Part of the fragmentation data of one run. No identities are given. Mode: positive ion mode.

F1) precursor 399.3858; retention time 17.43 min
130.130:0.58; 217.068:0.62; 240.056:0.19; 244.124:0.17; 296.253:0.24; 329.851:0.29; 332.742:0.21; 341.393:1.00; 342.270:0.20; 375.934:0.20; 379.293:0.18; 381.333:0.23; 383.180:0.20; 396.866:0.22

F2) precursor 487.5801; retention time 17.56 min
235.041:0.09; 276.050:0.09; 305.131:1.00; 306.081:0.12; 320.708:0.12; 331.045:0.11; 345.150:0.17; 352.741:0.20; 413.166:0.24; 415.171:0.13; 418.715:0.19; 420.781:0.26; 437.277:0.10; 471.417:0.09

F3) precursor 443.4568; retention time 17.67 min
158.908:0.10; 226.876:0.39; 244.059:0.09; 260.810:0.17; 261.073:0.52; 306.789:1.00; 308.851:0.30; 316.266:0.10; 374.796:0.14; 398.179:0.14; 399.146:0.10; 426.075:0.08; 426.487:0.10; 429.137:0.09

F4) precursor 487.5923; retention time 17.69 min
154.029:0.15; 305.153:1.00; 320.779:0.16; 337.052:0.20; 345.186:0.38; 353.100:0.17; 371.007:0.15; 413.192:0.41; 414.145:0.20; 415.204:0.26; 420.800:0.28; 441.325:0.16; 470.363:0.23; 471.238:0.19

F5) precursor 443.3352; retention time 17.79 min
226.891:0.42; 261.102:0.53; 262.154:0.12; 306.792:1.00; 308.804:0.30; 311.230:0.12; 337.091:0.29; 337.973:0.10; 344.314:0.09; 374.771:0.42; 384.293:0.13; 421.432:0.15; 424.303:0.12; 425.234:0.14

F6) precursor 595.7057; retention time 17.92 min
509.321:0.57; 526.641:0.76; 548.472:0.34; 551.319:0.59; 558.360:0.38; 562.554:0.38; 572.591:1.00; 575.403:0.44; 575.988:0.38; 576.463:0.63; 577.438:0.77; 578.449:0.52; 579.253:0.41; 587.998:0.40

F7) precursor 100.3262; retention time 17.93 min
100.138:0.33; 100.557:1.00

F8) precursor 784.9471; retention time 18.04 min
341.209:0.18; 413.187:1.00; 487.151:0.64; 502.259:0.30; 600.506:0.18; 686.428:0.22; 735.086:0.31; 737.408:0.29; 740.429:0.17; 742.460:0.19; 763.337:0.33; 773.648:0.20; 774.117:0.20; 782.634:0.25

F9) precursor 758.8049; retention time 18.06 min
475.292:0.30; 476.219:0.27; 501.355:1.00; 502.334:0.33; 601.531:0.28; 664.381:0.58; 665.346:0.36; 710.415:0.48; 712.120:0.31; 718.144:0.25; 732.936:0.25; 735.637:0.32; 740.482:0.47; 751.981:0.35

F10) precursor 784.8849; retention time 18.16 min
413.006:0.67; 502.294:0.62; 529.390:0.49; 598.459:0.66; 599.299:0.48; 639.420:0.43; 722.420:1.00; 737.394:0.52; 738.605:0.59; 742.095:0.91; 761.669:0.43; 763.553:0.48; 763.994:0.74; 764.635:0.82

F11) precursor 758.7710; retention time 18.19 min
502.342:0.49; 600.460:0.52; 602.486:0.77; 655.850:0.36; 664.344:0.52; 665.349:1.00; 666.332:0.60; 710.236:0.48; 710.463:0.50; 731.770:0.41; 737.570:0.52; 739.429:0.82; 747.763:0.48; 755.270:0.45

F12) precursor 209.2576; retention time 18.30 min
122.084:0.14; 133.048:0.32; 135.063:1.00; 149.049:0.37; 163.061:0.63; 165.118:0.39; 177.038:0.34; 181.044:0.17; 188.985:0.25; 191.028:0.97

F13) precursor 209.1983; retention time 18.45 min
105.067:0.17; 121.990:0.12; 123.032:0.28; 135.010:0.28; 149.079:0.19; 163.087:0.16; 165.098:0.22; 167.171:0.23; 176.999:0.21; 181.036:0.24; 189.905:0.19; 191.010:1.00; 192.993:0.42; 193.914:0.12

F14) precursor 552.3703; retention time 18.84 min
359.924:0.18; 361.878:1.00; 362.900:0.19; 453.203:0.12; 489.659:0.13; 490.556:0.11; 491.182:0.12; 491.702:0.18; 493.379:0.12; 507.099:0.11; 507.887:0.11; 522.990:0.11; 523.303:0.13; 523.756:0.24

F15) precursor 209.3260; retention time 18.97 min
105.040:0.27; 122.997:0.16; 133.058:0.25; 135.031:0.16; 163.009:0.35; 167.068:0.20; 180.999:0.15; 181.166:0.08; 184.116:0.10; 189.043:0.09; 189.893:0.35; 191.075:1.00; 192.998:0.29; 206.944:0.09

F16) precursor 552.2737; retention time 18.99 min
361.915:1.00; 362.891:0.13; 471.674:0.08; 489.715:0.07; 490.359:0.08; 490.895:0.16; 491.231:0.14; 491.844:0.07; 492.177:0.13; 492.926:0.10; 494.363:0.12; 495.793:0.12; 497.855:0.09; 523.491:0.19

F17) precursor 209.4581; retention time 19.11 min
108.964:0.09; 133.115:0.10; 135.125:0.17; 137.037:0.17; 149.021:0.08; 159.149:0.11; 162.966:0.27; 167.019:0.22; 177.060:0.21; 187.897:0.09; 191.028:1.00; 192.959:0.19; 199.837:0.07; 207.888:0.10

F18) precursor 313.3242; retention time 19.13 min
109.122:0.93; 111.043:0.24; 121.064:0.33; 123.075:0.54; 125.107:0.25; 137.112:1.00; 173.144:0.25; 192.084:0.30; 219.148:0.36; 239.157:0.76; 257.228:0.50; 267.286:0.32; 292.839:0.24; 304.364:0.25

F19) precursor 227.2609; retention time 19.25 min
140.959:0.12; 152.991:0.05; 177.116:0.05; 181.147:0.06; 183.023:1.00; 184.844:0.06; 186.882:0.25; 201.893:0.10; 202.862:0.11; 203.899:0.08; 204.870:0.05; 208.149:0.05; 208.921:0.25; 209.086:0.10

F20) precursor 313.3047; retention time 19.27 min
109.108:0.88; 122.045:0.54; 123.094:0.68; 127.030:0.39; 137.080:0.96; 165.143:0.46; 237.133:0.99; 239.022:0.33; 257.055:0.49; 257.321:0.93; 293.880:0.39; 296.841:1.00; 297.274:0.39; 311.323:0.33

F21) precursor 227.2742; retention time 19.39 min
105.138:0.04; 113.055:0.03; 114.103:0.08; 134.928:0.03; 137.084:0.02; 183.024:1.00; 186.913:0.35; 200.022:0.02; 201.907:0.04; 202.785:0.05; 202.925:0.02; 207.028:0.02; 208.910:0.09

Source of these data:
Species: Fungi
MS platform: amaZon X
Preparation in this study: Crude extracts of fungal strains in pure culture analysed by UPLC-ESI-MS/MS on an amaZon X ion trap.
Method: UPLC-ESI-MS/MS, amaZon X
Setting: root endosphere isolate
Material: crude extract of pure fungal culture
Dataset: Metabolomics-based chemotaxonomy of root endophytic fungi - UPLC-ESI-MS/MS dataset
